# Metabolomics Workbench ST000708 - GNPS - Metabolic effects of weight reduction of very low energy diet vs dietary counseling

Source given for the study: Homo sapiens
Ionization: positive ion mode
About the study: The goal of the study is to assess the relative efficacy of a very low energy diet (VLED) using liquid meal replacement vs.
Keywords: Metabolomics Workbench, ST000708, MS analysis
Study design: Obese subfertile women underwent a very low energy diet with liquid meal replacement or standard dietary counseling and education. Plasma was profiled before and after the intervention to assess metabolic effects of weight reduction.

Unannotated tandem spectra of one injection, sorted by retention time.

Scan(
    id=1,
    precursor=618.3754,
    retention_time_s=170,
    mz=np.array([88.1127, 263.1303, 531.2665, 559.1664, 618.3743]),
    I=np.array([38, 1, 3, 3, 100])
)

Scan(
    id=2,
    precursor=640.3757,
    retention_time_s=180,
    mz=np.array([88.1114, 102.1275, 171.1311, 640.3721]),
    I=np.array([2, 16, 7, 100])
)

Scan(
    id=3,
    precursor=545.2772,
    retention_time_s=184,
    mz=np.array([144.9446, 165.0322, 183.0429, 229.0018, 379.1067, 435.1687, 545.2775]),
    I=np.array([3, 3, 15, 35, 12, 100, 43])
)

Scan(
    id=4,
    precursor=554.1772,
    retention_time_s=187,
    mz=np.array([207.0284, 223.0617, 266.9968, 267.0121, 281.0526, 297.0804, 315.0989, 355.0699, 371.1020, 420.1792, 420.1948, 429.0929, 494.2362, 494.2488, 537.1532, 537.1866, 554.1711]),
    I=np.array([8, 25, 16, 4, 22, 4, 5, 70, 100, 8, 4, 4, 2, 3, 10, 2, 28])
)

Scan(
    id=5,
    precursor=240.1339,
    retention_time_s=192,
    mz=np.array([84.0879, 85.0415, 127.0876, 149.0221, 180.1081, 180.9738, 198.0924, 223.1532]),
    I=np.array([7, 71, 100, 10, 25, 16, 7, 3])
)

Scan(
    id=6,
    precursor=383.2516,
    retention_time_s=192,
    mz=np.array([323.2251, 383.2543]),
    I=np.array([100, 31])
)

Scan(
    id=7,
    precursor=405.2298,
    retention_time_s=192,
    mz=np.array([282.0495, 323.2289, 327.2779, 345.2155, 345.3208, 405.2325]),
    I=np.array([1, 20, 6, 10, 5, 100])
)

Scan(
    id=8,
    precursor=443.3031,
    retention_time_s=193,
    mz=np.array([309.2097, 323.2256, 341.2415, 383.2451, 383.2797]),
    I=np.array([28, 100, 2, 19, 6])
)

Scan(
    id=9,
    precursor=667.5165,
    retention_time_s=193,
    mz=np.array([309.2096, 323.2246, 341.2348, 353.2413, 383.2489, 415.2650, 605.5944, 607.4990, 607.5523, 667.5177]),
    I=np.array([24, 18, 1, 1, 5, 1, 1, 18, 1, 100])
)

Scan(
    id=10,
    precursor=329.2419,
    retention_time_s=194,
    mz=np.array([62.0633, 80.9779, 85.1017, 98.9838, 174.9909, 176.9938, 250.9992, 252.9977, 269.1855, 269.1970, 270.1452, 312.2965, 329.2434]),
    I=np.array([4, 1, 1, 32, 14, 6, 8, 8, 2, 1, 2, 4, 100])
)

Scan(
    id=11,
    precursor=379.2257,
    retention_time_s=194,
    mz=np.array([105.1044, 214.9853, 236.0654, 280.1197, 337.2146, 338.1942, 338.2100]),
    I=np.array([3, 4, 4, 18, 5, 100, 53])
)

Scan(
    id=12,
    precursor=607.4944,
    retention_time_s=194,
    mz=np.array([323.2271, 607.4921]),
    I=np.array([100, 88])
)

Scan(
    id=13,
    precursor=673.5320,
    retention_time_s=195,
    mz=np.array([329.2429, 367.2827, 389.2622, 613.4993, 631.5027, 673.5372]),
    I=np.array([100, 16, 4, 15, 3, 57])
)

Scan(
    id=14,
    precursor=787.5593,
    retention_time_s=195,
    mz=np.array([184.0896, 309.2061, 383.2435, 401.2585, 443.2677, 443.3197, 503.2009, 607.5004, 607.5204, 653.4934, 667.5155, 727.4302, 727.4626, 727.5041, 727.5397, 727.5623, 787.5508]),
    I=np.array([2, 22, 16, 13, 75, 4, 7, 7, 3, 3, 31, 8, 2, 7, 18, 9, 100])
)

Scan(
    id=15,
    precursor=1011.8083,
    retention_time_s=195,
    mz=np.array([309.2110, 383.2489, 635.4921, 653.5204, 667.4736, 667.5172, 705.4577, 727.5026, 727.5506, 951.6772, 951.7166, 951.7633, 951.8134, 1011.8136]),
    I=np.array([6, 2, 3, 2, 3, 94, 3, 3, 13, 4, 6, 2, 6, 100])
)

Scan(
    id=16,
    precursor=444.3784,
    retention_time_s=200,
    mz=np.array([59.0630, 165.0865, 185.1173, 315.1865, 323.2270, 323.2483, 324.2288, 384.2525, 384.2664, 399.2373, 427.2983, 427.3566, 427.4143, 444.3776]),
    I=np.array([35, 2, 6, 10, 14, 6, 71, 18, 3, 3, 36, 4, 3, 100])
)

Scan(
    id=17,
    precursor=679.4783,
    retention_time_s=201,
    mz=np.array([55.0563, 83.0869, 100.1125, 184.0695, 184.0867, 618.1793, 619.1832, 679.4757]),
    I=np.array([1, 1, 20, 1, 1, 4, 10, 100])
)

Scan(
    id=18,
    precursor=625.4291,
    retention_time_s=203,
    mz=np.array([219.1716, 279.1231, 471.2321, 509.1864, 521.1971, 521.2169, 521.3762, 527.3716, 527.3943, 563.1792, 563.2026, 563.2294, 564.2113, 565.1709, 565.2390, 565.2718, 623.4686, 625.4306]),
    I=np.array([3, 3, 3, 6, 5, 16, 2, 2, 2, 2, 2, 12, 2, 8, 19, 4, 2, 100])
)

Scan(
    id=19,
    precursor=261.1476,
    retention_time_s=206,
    mz=np.array([54.9904, 98.9747, 99.9782, 101.9524, 140.0030, 141.0029, 141.0443, 158.9935, 159.0309, 159.9739, 160.0016, 160.0329, 201.0114, 201.0384, 201.0700, 219.1236]),
    I=np.array([15, 100, 36, 8, 35, 30, 13, 20, 10, 10, 20, 20, 4, 15, 15, 12])
)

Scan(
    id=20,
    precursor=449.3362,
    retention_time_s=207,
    mz=np.array([59.0635, 241.0436, 266.9208, 344.9699, 366.1835, 389.2544, 404.9877, 432.3563, 449.3364]),
    I=np.array([70, 2, 2, 2, 3, 2, 2, 2, 100])
)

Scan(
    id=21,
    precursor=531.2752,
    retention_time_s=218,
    mz=np.array([117.0684, 119.0859, 133.0666, 133.0966, 217.1277, 235.1517, 243.1051, 261.1106, 263.1235, 279.1196, 307.1136, 377.0998, 397.2003, 408.9784, 411.1754, 470.9458, 531.2711]),
    I=np.array([1, 40, 12, 1, 1, 5, 7, 1, 1, 2, 3, 1, 9, 1, 6, 1, 100])
)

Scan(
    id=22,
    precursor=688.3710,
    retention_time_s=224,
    mz=np.array([105.0721, 245.0971, 285.1705, 391.2829, 395.1985, 403.2044, 411.1954, 413.2105, 431.2284, 465.1702, 483.1910, 511.2489, 531.2493, 533.2696, 549.2628, 551.2820, 671.3386, 688.3653]),
    I=np.array([6, 4, 8, 9, 5, 7, 7, 5, 31, 4, 6, 10, 4, 4, 19, 48, 82, 100])
)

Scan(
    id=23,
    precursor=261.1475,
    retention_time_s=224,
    mz=np.array([98.9770, 99.0160, 99.9779, 139.9993, 141.0108, 159.9953, 160.0349, 177.0772, 200.9973, 201.0684, 220.1109]),
    I=np.array([100, 5, 38, 18, 27, 3, 18, 7, 11, 18, 4])
)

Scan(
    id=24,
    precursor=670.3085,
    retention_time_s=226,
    mz=np.array([485.0889, 541.1461, 541.1639, 597.2183, 653.2806, 670.3055]),
    I=np.array([2, 4, 5, 26, 100, 21])
)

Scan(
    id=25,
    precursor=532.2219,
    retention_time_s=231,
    mz=np.array([57.0713, 119.0831, 133.0943, 134.0641, 147.0204, 159.0182, 165.0329, 233.1909, 277.2155, 403.2473, 417.1588, 417.1899, 515.3513, 532.2260]),
    I=np.array([3, 4, 10, 3, 11, 1, 1, 6, 6, 2, 56, 5, 55, 100])
)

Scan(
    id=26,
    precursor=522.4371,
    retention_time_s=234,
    mz=np.array([132.1384, 311.2932, 463.0918, 505.2712, 505.4147]),
    I=np.array([28, 100, 3, 2, 24])
)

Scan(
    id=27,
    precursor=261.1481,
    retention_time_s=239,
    mz=np.array([54.9866, 98.9756, 99.9784, 140.0040, 141.0031, 141.0424, 158.9964, 159.0345, 159.9721, 159.9993, 160.0404, 200.9671, 200.9834, 201.0643, 201.0943, 202.0742, 244.1264, 244.1386]),
    I=np.array([6, 100, 19, 23, 13, 14, 12, 9, 11, 31, 28, 7, 11, 14, 7, 15, 10, 14])
)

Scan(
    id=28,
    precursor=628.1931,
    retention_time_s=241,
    mz=np.array([73.0483, 207.0302, 223.0617, 266.9970, 281.0504, 297.0881, 341.0186, 355.0688, 371.1026, 371.1322, 389.1104, 429.0901, 445.1161, 568.1045, 593.1617, 611.1573, 611.2655, 628.1946]),
    I=np.array([3, 8, 19, 24, 22, 5, 17, 100, 92, 4, 3, 11, 31, 2, 4, 7, 3, 61])
)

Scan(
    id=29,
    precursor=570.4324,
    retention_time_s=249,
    mz=np.array([133.0631, 177.0902, 371.2083, 553.4008, 553.4243, 570.4344]),
    I=np.array([5, 52, 9, 2, 3, 100])
)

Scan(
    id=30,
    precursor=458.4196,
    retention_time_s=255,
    mz=np.array([88.1131, 89.0538, 286.1701, 307.1171, 397.2826, 398.2943, 423.3521, 423.3906, 441.3998, 458.4172]),
    I=np.array([100, 3, 9, 2, 4, 70, 2, 7, 11, 80])
)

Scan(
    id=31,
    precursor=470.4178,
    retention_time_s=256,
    mz=np.array([59.0518, 83.0966, 88.1131, 100.1139, 175.1329, 225.1136, 284.1875, 351.2628, 352.2613, 410.2510, 410.2803, 410.3020, 453.2837, 453.3092, 453.3303, 453.3949, 453.4121, 470.4162]),
    I=np.array([5, 3, 7, 67, 9, 4, 3, 27, 12, 11, 5, 32, 5, 9, 3, 5, 7, 100])
)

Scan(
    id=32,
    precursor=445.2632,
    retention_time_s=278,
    mz=np.array([164.9813, 179.0011, 247.0617, 296.9865, 382.9582, 427.2478, 427.2684]),
    I=np.array([13, 20, 14, 20, 3, 100, 3])
)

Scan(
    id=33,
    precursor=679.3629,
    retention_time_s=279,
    mz=np.array([59.0646, 559.2631, 560.1747, 571.9479, 617.1965, 618.1851, 619.1738, 619.2042, 679.3647]),
    I=np.array([9, 1, 3, 1, 3, 2, 11, 8, 100])
)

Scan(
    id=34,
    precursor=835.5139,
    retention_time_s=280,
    mz=np.array([219.1760, 391.2844, 417.1624, 418.1744, 419.1430, 419.1703, 506.1305, 544.2811, 593.2676, 594.2626, 706.3566, 715.4579, 762.3959, 762.4268, 762.4610, 762.4952, 818.4962, 835.5198]),
    I=np.array([41, 10, 14, 21, 12, 27, 15, 12, 13, 54, 14, 46, 16, 22, 14, 9, 76, 100])
)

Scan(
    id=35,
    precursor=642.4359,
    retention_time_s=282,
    mz=np.array([239.2331, 272.2128, 281.1223, 337.1803, 369.2262, 385.2946, 456.1307, 457.1319, 487.3404, 505.3510, 511.2022, 512.1946, 513.1899, 568.2533, 569.2590, 625.3179, 625.4097]),
    I=np.array([3, 2, 3, 4, 2, 12, 3, 2, 6, 15, 3, 10, 10, 9, 10, 100, 16])
)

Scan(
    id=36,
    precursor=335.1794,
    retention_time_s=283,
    mz=np.array([121.1032, 149.0219, 213.1620, 215.1470, 223.0473, 243.1825, 252.1716, 269.1956, 271.2049, 277.1335, 279.1039, 279.1157, 283.1542, 335.1747]),
    I=np.array([2, 22, 3, 8, 21, 6, 6, 9, 58, 12, 9, 12, 24, 100])
)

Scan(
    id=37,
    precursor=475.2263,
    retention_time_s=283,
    mz=np.array([117.0136, 147.0183, 148.0287, 148.1173, 149.0228, 165.0319, 212.9983, 305.0400, 306.0336, 307.1105, 362.1109, 363.1050, 417.1560, 418.1619, 419.1657, 419.2632, 419.7605, 475.2301]),
    I=np.array([2, 11, 9, 3, 6, 8, 6, 2, 9, 3, 6, 9, 8, 51, 100, 3, 3, 84])
)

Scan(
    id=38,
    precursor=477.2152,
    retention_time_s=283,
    mz=np.array([147.0199, 159.0783, 193.0400, 213.1640, 215.1413, 223.0503, 243.1785, 271.2061, 279.1140, 297.1244, 305.0331, 335.1763, 361.0965, 417.1560, 477.2181]),
    I=np.array([2, 3, 2, 4, 9, 14, 4, 14, 21, 2, 14, 44, 30, 100, 5])
)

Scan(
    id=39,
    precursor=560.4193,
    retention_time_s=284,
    mz=np.array([88.1124, 543.3881, 560.4227]),
    I=np.array([24, 9, 100])
)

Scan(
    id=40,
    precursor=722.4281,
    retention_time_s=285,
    mz=np.array([102.1286, 509.1865, 565.2466, 621.3098, 722.4246]),
    I=np.array([27, 6, 5, 79, 100])
)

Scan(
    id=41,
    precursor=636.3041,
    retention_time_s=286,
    mz=np.array([271.2046, 279.1138, 453.1197, 509.1796, 509.2012, 565.2064, 565.2601, 621.2838, 621.3101]),
    I=np.array([3, 10, 29, 57, 7, 14, 5, 76, 100])
)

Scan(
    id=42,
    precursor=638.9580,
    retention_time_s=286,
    mz=np.array([223.0518, 224.0547, 271.2059, 272.2086, 279.1140, 280.1177, 335.1773, 336.1807, 453.1220, 454.1255, 509.1845, 510.1880, 565.2474, 566.2502, 621.3086, 622.3118]),
    I=np.array([6, 3, 4, 4, 5, 4, 6, 6, 7, 8, 20, 30, 10, 31, 22, 100])
)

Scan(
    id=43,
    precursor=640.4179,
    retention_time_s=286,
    mz=np.array([223.0523, 224.0561, 272.2086, 279.1147, 280.1184, 335.1772, 336.1807, 337.1839, 454.1264, 455.1293, 509.1835, 510.1879, 511.1913, 566.2496, 567.2536, 622.3127, 623.3148]),
    I=np.array([3, 3, 3, 3, 3, 2, 4, 3, 5, 7, 3, 15, 27, 7, 26, 5, 100])
)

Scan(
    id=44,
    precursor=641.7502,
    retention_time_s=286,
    mz=np.array([224.0616, 455.1231, 456.1304, 510.1928, 511.1862, 512.1916, 567.2620, 568.2584, 623.3234, 624.3187, 625.3163]),
    I=np.array([3, 3, 4, 2, 12, 16, 4, 12, 3, 100, 5])
)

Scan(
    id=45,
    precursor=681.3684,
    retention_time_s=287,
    mz=np.array([215.1430, 223.0520, 271.2059, 279.1147, 335.1774, 397.0600, 453.1222, 509.1841, 565.2465, 621.3085, 681.3716]),
    I=np.array([4, 7, 8, 10, 14, 3, 15, 39, 39, 100, 4])
)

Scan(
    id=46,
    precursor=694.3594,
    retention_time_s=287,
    mz=np.array([74.0985, 335.1734, 453.1197, 509.1870, 565.2480, 579.5342, 621.3102]),
    I=np.array([3, 2, 2, 11, 7, 3, 100])
)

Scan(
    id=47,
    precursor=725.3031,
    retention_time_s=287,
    mz=np.array([102.1284, 568.2556, 621.3043, 622.3182, 623.3166, 624.3181, 624.3658, 643.2905, 684.2322, 725.2922]),
    I=np.array([5, 2, 3, 3, 2, 20, 2, 100, 8, 52])
)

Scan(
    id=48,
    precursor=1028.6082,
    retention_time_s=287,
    mz=np.array([509.1811, 565.2488, 621.3072, 638.3361, 1028.6102]),
    I=np.array([6, 9, 100, 25, 12])
)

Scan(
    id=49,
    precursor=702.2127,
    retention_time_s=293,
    mz=np.array([184.0724, 207.0319, 223.0637, 266.9991, 281.0510, 297.0827, 312.3262, 341.0181, 355.0696, 371.1014, 429.0883, 445.1190, 519.1366, 643.2870, 644.2925, 667.1746, 685.1761, 702.2122]),
    I=np.array([11, 4, 12, 12, 16, 8, 2, 24, 51, 46, 36, 36, 4, 3, 17, 11, 2, 100])
)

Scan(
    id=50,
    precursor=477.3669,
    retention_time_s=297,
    mz=np.array([57.0723, 59.0624, 59.0744, 335.1796, 399.3535, 417.1621, 417.1809, 435.1811, 477.3633]),
    I=np.array([2, 24, 11, 26, 22, 11, 6, 18, 100])
)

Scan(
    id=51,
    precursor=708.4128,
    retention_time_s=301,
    mz=np.array([88.1131, 227.2005, 708.4143]),
    I=np.array([15, 7, 100])
)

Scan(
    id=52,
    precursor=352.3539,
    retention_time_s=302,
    mz=np.array([57.0730, 69.0674, 88.1163, 147.1155, 231.9307, 335.1881, 335.2766, 352.3574]),
    I=np.array([1, 3, 3, 4, 1, 2, 6, 100])
)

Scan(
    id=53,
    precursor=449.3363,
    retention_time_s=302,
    mz=np.array([59.0628, 350.3415, 366.1667, 389.2635, 449.3376]),
    I=np.array([48, 10, 5, 2, 100])
)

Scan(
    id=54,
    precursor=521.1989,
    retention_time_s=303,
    mz=np.array([147.0201, 147.0368, 147.1166, 165.0323, 210.9922, 305.0342, 361.0854, 361.0999, 417.1593, 521.1992]),
    I=np.array([9, 3, 7, 3, 3, 8, 3, 11, 100, 69])
)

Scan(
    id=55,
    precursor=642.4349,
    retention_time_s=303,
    mz=np.array([105.0721, 453.8540, 625.3358, 625.3816, 625.4126]),
    I=np.array([16, 4, 10, 10, 100])
)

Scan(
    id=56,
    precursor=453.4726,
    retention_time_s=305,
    mz=np.array([88.1087, 88.1183, 100.1125, 198.9497, 210.1531, 354.3531, 354.3749, 354.3984, 407.3717, 435.4362]),
    I=np.array([11, 6, 100, 3, 17, 6, 100, 24, 4, 16])
)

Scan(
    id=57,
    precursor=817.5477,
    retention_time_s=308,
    mz=np.array([163.1109, 179.1057, 219.1747, 308.1230, 346.1798, 364.1867, 470.2298, 526.2894, 576.2615, 576.2829, 582.3474, 632.3281, 688.3967, 744.4486, 744.4773, 800.5184, 817.5395]),
    I=np.array([5, 9, 20, 1, 1, 5, 11, 10, 2, 1, 6, 11, 42, 11, 8, 18, 100])
)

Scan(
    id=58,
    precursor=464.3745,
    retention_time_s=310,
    mz=np.array([74.0984, 250.1862, 280.1234, 342.9986, 343.0195, 429.0901, 431.0918, 446.3715, 447.1063, 447.1233, 447.1420, 447.4218, 464.3705]),
    I=np.array([67, 3, 25, 11, 4, 12, 26, 16, 23, 8, 7, 8, 100])
)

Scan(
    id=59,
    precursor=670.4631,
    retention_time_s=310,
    mz=np.array([95.0845, 119.0834, 165.1644, 239.2388, 367.2834, 385.2951, 495.3990, 501.3459, 501.3663, 515.2807, 519.3549, 519.3735, 519.4188, 608.7883, 653.3784, 653.4420, 653.4753, 670.4663]),
    I=np.array([3, 21, 4, 23, 7, 58, 8, 26, 13, 5, 25, 61, 5, 3, 24, 100, 37, 56])
)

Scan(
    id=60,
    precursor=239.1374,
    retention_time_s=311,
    mz=np.array([84.0466, 84.0827, 85.0492, 105.0380, 110.0269, 112.0453, 127.0513, 127.0624, 127.0862, 128.0314, 152.0693, 152.0768, 155.0407, 155.0865, 163.0728, 163.0832, 170.0817, 197.0928]),
    I=np.array([17, 40, 13, 42, 41, 29, 62, 21, 21, 10, 17, 34, 34, 17, 56, 23, 66, 100])
)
